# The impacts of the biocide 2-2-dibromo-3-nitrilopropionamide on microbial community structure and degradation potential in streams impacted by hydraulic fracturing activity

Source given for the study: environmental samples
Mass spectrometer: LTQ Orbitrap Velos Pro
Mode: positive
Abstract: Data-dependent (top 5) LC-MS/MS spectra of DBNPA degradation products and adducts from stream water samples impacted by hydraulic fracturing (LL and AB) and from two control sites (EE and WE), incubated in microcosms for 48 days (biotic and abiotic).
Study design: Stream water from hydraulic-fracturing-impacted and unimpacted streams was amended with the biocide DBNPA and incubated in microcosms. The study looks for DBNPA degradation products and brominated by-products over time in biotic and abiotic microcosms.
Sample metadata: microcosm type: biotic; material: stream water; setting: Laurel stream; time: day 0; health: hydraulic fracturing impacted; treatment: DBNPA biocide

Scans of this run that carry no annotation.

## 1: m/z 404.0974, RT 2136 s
386.236:1.00
359.059:0.45
385.233:0.35
120.023:0.35
387.111:0.27
386.282:0.12
386.088:0.11
343.260:0.09
175.186:0.07
249.992:0.06
286.151:0.06
341.407:0.06
277.252:0.06
159.849:0.06
309.763:0.06
282.933:0.06
170.904:0.05
110.073:0.05

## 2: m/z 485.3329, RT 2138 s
450.316:1.00
468.326:0.88
338.216:0.24
467.321:0.13
432.305:0.13
337.212:0.12
341.280:0.11
327.264:0.11
308.270:0.09
358.307:0.08
210.149:0.07
467.359:0.06
355.241:0.06
453.344:0.05
211.152:0.05
356.226:0.04
326.280:0.04
309.254:0.04

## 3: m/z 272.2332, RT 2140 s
255.170:1.00
264.183:0.27
240.123:0.25
245.201:0.20
120.024:0.19
173.120:0.16
165.102:0.15
190.995:0.12
254.139:0.09
226.927:0.09
232.044:0.07
192.990:0.07
156.030:0.07
244.839:0.06
232.078:0.06
117.005:0.06
88.989:0.06
81.002:0.06

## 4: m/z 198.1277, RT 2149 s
181.101:1.00
91.054:0.43
106.065:0.16

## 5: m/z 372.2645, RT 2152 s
355.238:1.00
228.175:0.25
245.201:0.18
354.239:0.07
172.112:0.05
372.264:0.05
337.212:0.04

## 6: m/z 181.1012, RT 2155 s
166.078:1.00
153.070:0.15
165.070:0.12

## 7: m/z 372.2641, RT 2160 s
355.238:1.00
228.175:0.27
245.201:0.20
172.112:0.06
356.241:0.06
372.265:0.04

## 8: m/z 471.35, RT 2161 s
453.344:1.00
435.333:0.33
337.212:0.25
452.332:0.23
209.165:0.22
343.307:0.21
210.149:0.17
336.228:0.12
245.186:0.11
355.237:0.08
227.175:0.08
354.210:0.08
226.191:0.06
228.159:0.04
226.144:0.04
227.147:0.04
245.201:0.03
417.322:0.03

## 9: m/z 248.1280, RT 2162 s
214.123:1.00
213.115:0.99
197.096:0.70
91.054:0.52
220.039:0.30
231.125:0.23
188.107:0.20
185.120:0.18
120.081:0.15
107.049:0.13
122.060:0.13
108.081:0.12
230.118:0.10
106.065:0.10
140.071:0.09
120.024:0.07
212.107:0.06
123.044:0.05

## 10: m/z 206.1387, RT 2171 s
172.157:1.00
120.024:0.24
178.123:0.08
169.824:0.04
136.006:0.04
173.831:0.03
132.910:0.03
169.794:0.03
189.810:0.03
93.027:0.03

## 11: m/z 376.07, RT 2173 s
341.029:1.00
349.082:0.92
359.040:0.62
331.071:0.17
321.050:0.15
323.018:0.14
120.024:0.05
358.246:0.04

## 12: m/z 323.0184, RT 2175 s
304.024:1.00
295.024:0.34
323.019:0.33
251.034:0.27
305.027:0.24

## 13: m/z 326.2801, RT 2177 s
210.149:1.00
209.165:0.22
227.175:0.21
308.270:0.12
182.154:0.10

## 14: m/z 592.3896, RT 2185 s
547.335:1.00
548.339:0.36
503.309:0.11
459.283:0.08
309.193:0.07
353.219:0.06
265.166:0.05
397.246:0.04
415.256:0.03
177.113:0.03
221.140:0.03

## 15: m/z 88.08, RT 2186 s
70.065:1.00
71.049:0.15

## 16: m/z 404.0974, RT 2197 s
386.237:1.00
385.233:0.64
245.186:0.21
395.794:0.14
246.189:0.12
386.282:0.11
359.060:0.10
120.024:0.08
386.086:0.06
385.084:0.06
357.286:0.04
370.252:0.04
354.211:0.04
325.209:0.04
387.112:0.03
372.220:0.03
305.190:0.03

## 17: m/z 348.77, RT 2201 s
340.259:1.00
340.761:0.49
276.728:0.40
277.229:0.11
321.051:0.11
227.175:0.07
285.241:0.07
331.254:0.07
210.149:0.06
343.306:0.06
228.159:0.04
303.040:0.03

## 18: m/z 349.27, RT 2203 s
340.259:1.00
276.728:0.70
340.761:0.41
277.229:0.22
210.149:0.18
227.175:0.17
349.274:0.14
331.254:0.12
285.241:0.11
343.306:0.08
228.159:0.07
341.262:0.06
337.212:0.06
331.756:0.05
209.165:0.04
321.051:0.04
285.743:0.03

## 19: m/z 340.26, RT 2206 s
276.728:1.00
210.149:0.42
227.175:0.32
277.229:0.30
331.254:0.26
331.756:0.10
228.159:0.06
267.723:0.06
209.165:0.05
211.152:0.04

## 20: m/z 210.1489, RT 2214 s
182.154:1.00
128.071:0.69
192.138:0.33
111.044:0.30
140.071:0.28
100.112:0.13
164.143:0.10
112.076:0.09
100.076:0.09
126.091:0.08
147.117:0.05
166.159:0.04
175.112:0.03

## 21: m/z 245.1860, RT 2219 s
209.165:1.00
227.175:0.60
100.112:0.17
210.149:0.08
117.139:0.08

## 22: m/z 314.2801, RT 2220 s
198.149:1.00
209.165:0.80
227.176:0.48
296.270:0.32
170.154:0.14
296.969:0.07
100.112:0.05
297.217:0.04
297.254:0.03

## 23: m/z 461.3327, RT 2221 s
373.233:1.00
416.258:0.40
443.266:0.19
120.024:0.17
352.205:0.16
444.249:0.07
146.896:0.06
427.384:0.06
278.694:0.05
442.758:0.05
284.157:0.05
184.780:0.05
391.057:0.05
414.073:0.04

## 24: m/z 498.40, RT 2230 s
481.339:1.00
480.355:0.26
337.212:0.17
354.239:0.16
371.302:0.15
470.371:0.14
255.171:0.10
244.202:0.10
354.276:0.05
453.344:0.04
463.329:0.04
336.228:0.04

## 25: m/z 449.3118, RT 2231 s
431.302:1.00
432.305:0.52
322.249:0.15
349.223:0.14
196.133:0.06
223.144:0.06
205.134:0.06
240.171:0.06
332.197:0.05
305.222:0.05
178.123:0.05
361.223:0.04
323.253:0.04
351.239:0.03
210.149:0.03

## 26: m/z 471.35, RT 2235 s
454.327:1.00
453.344:0.69
436.317:0.36
354.239:0.25
337.212:0.24
435.333:0.16
244.202:0.16
344.291:0.14
209.165:0.11
210.149:0.10
336.228:0.10
343.307:0.09
355.239:0.06
245.186:0.05
227.175:0.05
356.245:0.05
452.332:0.03

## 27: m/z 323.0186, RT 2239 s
304.024:1.00
295.024:0.90
323.019:0.79
251.034:0.67
305.028:0.24
223.039:0.08

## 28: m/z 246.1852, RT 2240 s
228.175:1.00
246.185:0.39
173.120:0.16
209.165:0.13
172.112:0.08
227.176:0.08
210.168:0.08

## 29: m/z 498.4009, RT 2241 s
482.341:1.00
481.358:0.26
481.302:0.15
471.373:0.13
372.305:0.10
337.212:0.10
355.242:0.10
354.239:0.08
338.215:0.08
241.155:0.07
482.285:0.06
244.201:0.06
242.138:0.06
371.301:0.05
255.170:0.05
245.205:0.04
258.181:0.04
372.248:0.04

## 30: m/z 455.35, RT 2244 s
436.336:1.00
455.350:0.62
209.165:0.30
337.232:0.29
210.168:0.29
437.339:0.15
336.228:0.10
418.326:0.10
226.191:0.10
227.195:0.10
210.149:0.08
211.152:0.08
327.284:0.05

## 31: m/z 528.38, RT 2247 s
451.328:1.00
449.312:0.99
469.338:0.49
510.365:0.44
354.239:0.41
483.318:0.41
467.321:0.34
510.278:0.20
337.212:0.19
483.246:0.16
433.318:0.13
431.303:0.13
452.329:0.10
455.249:0.08
465.308:0.08
470.339:0.08
454.348:0.07
368.253:0.07

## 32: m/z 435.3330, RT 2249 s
337.233:1.00
418.328:0.53
336.230:0.50
226.193:0.39
227.196:0.30
209.166:0.30
210.169:0.21
210.150:0.19
211.153:0.13
417.325:0.11
228.161:0.05
326.282:0.05
310.259:0.04
229.164:0.04
335.246:0.03
182.155:0.03

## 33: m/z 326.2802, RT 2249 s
308.270:1.00
209.165:0.91
210.149:0.78
227.176:0.40
182.154:0.09
100.112:0.08
199.217:0.07
182.191:0.04
309.254:0.04

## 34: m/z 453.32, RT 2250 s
435.334:1.00
336.229:0.22
436.337:0.20
209.165:0.19
226.192:0.11
210.149:0.07
417.324:0.05

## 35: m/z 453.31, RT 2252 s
435.336:1.00
336.230:0.15
209.166:0.14
226.193:0.07
210.150:0.04
417.325:0.04

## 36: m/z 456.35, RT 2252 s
437.339:1.00
438.342:0.34
210.168:0.26
338.235:0.20
209.165:0.20
337.232:0.12
211.172:0.11
227.195:0.09
419.329:0.07
211.152:0.07
226.191:0.06
210.149:0.05
436.337:0.05
339.237:0.05
435.333:0.04
228.199:0.03
336.228:0.03

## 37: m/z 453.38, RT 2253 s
435.333:1.00
336.228:0.14
209.165:0.13
226.192:0.06
210.149:0.04
417.323:0.03

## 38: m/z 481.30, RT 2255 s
463.294:1.00
453.346:0.26
454.349:0.17
445.283:0.10
368.220:0.07
354.241:0.06
464.278:0.06
337.214:0.05
254.136:0.04
382.235:0.04
336.228:0.04
241.156:0.03

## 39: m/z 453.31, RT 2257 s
435.336:1.00
336.230:0.14
209.166:0.13
226.193:0.06
210.150:0.04
417.325:0.04

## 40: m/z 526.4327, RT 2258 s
453.346:1.00
451.331:0.13
508.352:0.11
481.305:0.09
506.258:0.09
466.342:0.07
442.345:0.06
452.330:0.06
469.341:0.05

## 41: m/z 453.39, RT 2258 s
435.336:1.00
336.230:0.13
209.166:0.12
226.193:0.06
210.150:0.04
417.325:0.03

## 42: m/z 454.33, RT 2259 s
435.335:1.00
436.339:0.37
209.166:0.28
336.230:0.18
226.193:0.10
210.150:0.06
417.325:0.05
337.233:0.04
210.169:0.04

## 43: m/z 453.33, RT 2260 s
435.336:1.00
336.230:0.15
209.166:0.14
226.193:0.07
210.150:0.04
417.325:0.04

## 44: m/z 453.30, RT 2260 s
435.335:1.00
336.230:0.14
209.166:0.13
226.193:0.07
210.150:0.04
417.325:0.03

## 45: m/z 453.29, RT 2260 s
435.335:1.00
336.230:0.14
209.166:0.14
226.193:0.07
210.150:0.04
417.325:0.03

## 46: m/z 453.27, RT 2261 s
435.335:1.00
209.166:0.13
336.230:0.13
226.193:0.06
210.150:0.04
417.325:0.04

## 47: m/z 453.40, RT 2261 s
435.335:1.00
209.166:0.13
336.230:0.12
226.193:0.06
210.150:0.03

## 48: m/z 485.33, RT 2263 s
467.359:1.00
453.343:0.98
337.212:0.65
449.312:0.61
210.149:0.48
209.165:0.42
259.201:0.40
435.333:0.34
467.323:0.34
343.306:0.27
369.238:0.21
336.228:0.20
227.175:0.18
431.301:0.14
354.238:0.11
242.175:0.11
423.333:0.10
228.159:0.10

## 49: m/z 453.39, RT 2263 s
435.332:1.00
209.165:0.13
336.228:0.13
226.191:0.06
210.149:0.04
417.322:0.03

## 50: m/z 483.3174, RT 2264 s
466.311:1.00
467.295:0.27
448.300:0.26
355.242:0.13
338.216:0.12
337.212:0.08
354.210:0.08
428.295:0.06
371.237:0.06
354.239:0.06
453.342:0.05
210.149:0.05
439.300:0.04
209.165:0.04
411.268:0.04
450.316:0.04
353.226:0.04
383.238:0.03

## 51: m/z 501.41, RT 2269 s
483.320:1.00
382.236:0.32
337.214:0.25
272.198:0.17
354.240:0.17
465.310:0.15
457.341:0.13
210.150:0.13
447.299:0.08
412.319:0.08
353.209:0.06
454.317:0.06
426.322:0.06
473.336:0.06
439.331:0.05
484.251:0.04
456.331:0.04
209.166:0.04

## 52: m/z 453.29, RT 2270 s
435.334:1.00
336.229:0.20
209.165:0.17
436.337:0.12
226.192:0.10
210.149:0.06
417.323:0.05

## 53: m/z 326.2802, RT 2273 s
308.270:1.00
209.165:0.59
210.149:0.55
227.175:0.30
199.217:0.09
100.112:0.07
182.154:0.07
182.190:0.05
326.280:0.05
309.254:0.03
309.273:0.03

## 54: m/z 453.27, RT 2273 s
435.333:1.00
336.228:0.16
209.165:0.15
226.192:0.08
210.149:0.05
417.323:0.04

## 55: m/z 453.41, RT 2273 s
435.333:1.00
209.165:0.12
336.228:0.11
226.191:0.05
210.149:0.03

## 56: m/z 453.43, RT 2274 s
435.333:1.00
209.165:0.13
336.228:0.13
226.192:0.06
210.149:0.04
417.323:0.03

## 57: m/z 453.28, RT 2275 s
435.335:1.00
336.230:0.14
209.166:0.13
226.193:0.06
210.150:0.04
417.325:0.04

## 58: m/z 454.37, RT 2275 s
435.336:1.00
209.166:0.24
436.340:0.24
336.231:0.22
226.193:0.11
210.150:0.07
417.326:0.05
326.283:0.03

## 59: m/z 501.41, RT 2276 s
483.320:1.00
382.236:0.35
337.214:0.29
272.198:0.19
210.150:0.17
354.240:0.16
465.310:0.14
412.319:0.09
457.341:0.09
473.337:0.08
353.209:0.06
454.317:0.06
447.299:0.05
426.322:0.05
484.252:0.05
456.331:0.04
227.176:0.04
226.145:0.03

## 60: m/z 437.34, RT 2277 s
337.232:1.00
418.326:0.46
338.234:0.41
227.195:0.36
226.192:0.33
336.228:0.30
419.329:0.26
210.168:0.21
209.165:0.20
211.152:0.14
210.149:0.11
228.198:0.06
327.284:0.05
211.172:0.04
229.163:0.04
437.340:0.03
166.159:0.03

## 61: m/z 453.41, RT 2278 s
435.335:1.00
209.166:0.12
336.230:0.11
226.193:0.05
210.150:0.03

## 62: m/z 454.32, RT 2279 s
435.336:1.00
436.339:0.32
209.166:0.31
336.230:0.20
226.193:0.10
210.150:0.07
417.325:0.05
210.169:0.04
337.234:0.04

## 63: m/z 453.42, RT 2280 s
435.336:1.00
209.166:0.13
336.230:0.13
226.193:0.06
210.150:0.04
417.325:0.03

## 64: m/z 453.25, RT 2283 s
435.334:1.00
336.229:0.20
209.165:0.18
436.337:0.13
226.192:0.10
210.149:0.06
417.324:0.05

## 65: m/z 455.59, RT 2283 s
437.340:1.00
210.168:0.24
209.165:0.20
338.235:0.17
436.337:0.15
337.232:0.12
211.172:0.08
227.195:0.07
419.329:0.07
226.192:0.07
211.152:0.05
435.334:0.05
336.228:0.05
210.149:0.04

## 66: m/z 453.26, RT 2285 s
435.336:1.00
336.230:0.15
209.166:0.14
226.193:0.07
210.150:0.04
417.325:0.04

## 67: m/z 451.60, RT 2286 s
433.318:1.00
354.239:0.30
207.149:0.30
323.281:0.16
324.265:0.13
209.165:0.08
336.228:0.06
334.212:0.04
210.149:0.04
337.212:0.04
208.134:0.03

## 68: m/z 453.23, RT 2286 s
435.333:1.00
336.228:0.16
209.165:0.15
226.192:0.08
210.149:0.05
417.323:0.04

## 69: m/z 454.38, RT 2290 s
435.334:1.00
436.337:0.24
209.165:0.23
336.229:0.21
226.192:0.11
210.149:0.07
417.324:0.05
326.281:0.03

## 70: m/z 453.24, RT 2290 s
435.333:1.00
336.228:0.14
209.165:0.13
226.192:0.06
210.149:0.04
417.323:0.04

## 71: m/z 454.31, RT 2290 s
435.333:1.00
436.337:0.31
209.165:0.30
336.228:0.20
226.192:0.10
210.149:0.06
417.323:0.05
210.168:0.04
337.232:0.04

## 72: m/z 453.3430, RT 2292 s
435.336:1.00
436.339:0.21
209.166:0.21
336.230:0.20
226.193:0.10
453.347:0.08
210.150:0.07
417.326:0.05

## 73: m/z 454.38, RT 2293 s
435.334:1.00
436.337:0.24
209.165:0.23
336.229:0.21
226.192:0.11
210.149:0.08
417.324:0.05
326.281:0.03

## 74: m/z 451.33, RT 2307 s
433.318:1.00
432.305:0.60
207.149:0.54
451.328:0.51
206.137:0.34
205.134:0.33
323.281:0.30
209.165:0.21
337.232:0.20
336.228:0.17
324.264:0.16
322.268:0.13
210.168:0.09
334.212:0.08
210.149:0.08
308.205:0.06
321.265:0.04
226.191:0.04
